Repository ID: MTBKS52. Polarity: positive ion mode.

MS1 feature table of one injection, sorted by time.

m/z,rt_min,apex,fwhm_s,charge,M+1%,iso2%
684.588,15.49,2.1e1,3,-,-,-
706.659,15.49,2.1e1,4,-,-,-
648.603,15.50,5.2e1,10,-,-,-
633.572,15.50,4.2e1,9,-,-,-
142.994,15.50,3.5e1,11,-,-,-
651.602,15.50,2.5e1,7,-,-,-
583.557,15.50,2.3e1,3,-,-,-
114.017,15.50,1.8e1,3,-,-,-
519.452,15.50,1.2e1,5,-,-,-
537.481,15.51,4.4e1,19,-,-,-
498.476,15.51,3.8e1,5,-,-,-
570.553,15.51,2.6e1,8,-,-,-
619.557,15.51,2.4e1,5,-,-,-
138.984,15.51,2.2e1,17,-,-,-
717.646,15.51,1.2e1,4,-,-,-
590.527,15.52,5.5e1,16,-,-,-
604.548,15.52,5.4e1,3,-,-,-
674.618,15.52,3.4e1,7,-,-,-
628.550,15.52,2.9e1,4,-,-,-
471.297,15.52,2.7e1,7,-,-,-
704.657,15.52,2.6e1,5,-,-,-
441.284,15.52,2.3e1,5,-,-,-
573.485,15.52,2.2e1,5,-,-,-
624.597,15.53,4.6e1,15,-,-,-
572.487,15.53,3.2e1,3,-,-,-
563.492,15.53,3.1e1,6,-,-,-
103.962,15.53,2.0e1,12,-,-,-
608.573,15.53,5.9e1,11,1,63,-
510.473,15.53,5.2e1,12,-,-,-
551.501,15.53,3.8e1,10,-,-,-
579.529,15.53,3.7e1,7,-,-,-
560.481,15.53,3.6e1,3,-,-,-
101.511,15.53,2.6e1,4,-,-,-
640.562,15.53,2.5e1,6,-,-,-
156.993,15.53,1.4e1,6,-,-,-
710.575,15.53,1.3e1,4,-,-,-
504.421,15.53,1.2e1,5,-,-,-
102.513,15.53,1.1e1,8,-,-,-
534.472,15.54,4.9e1,15,-,-,-
635.587,15.54,3.3e1,5,-,-,-
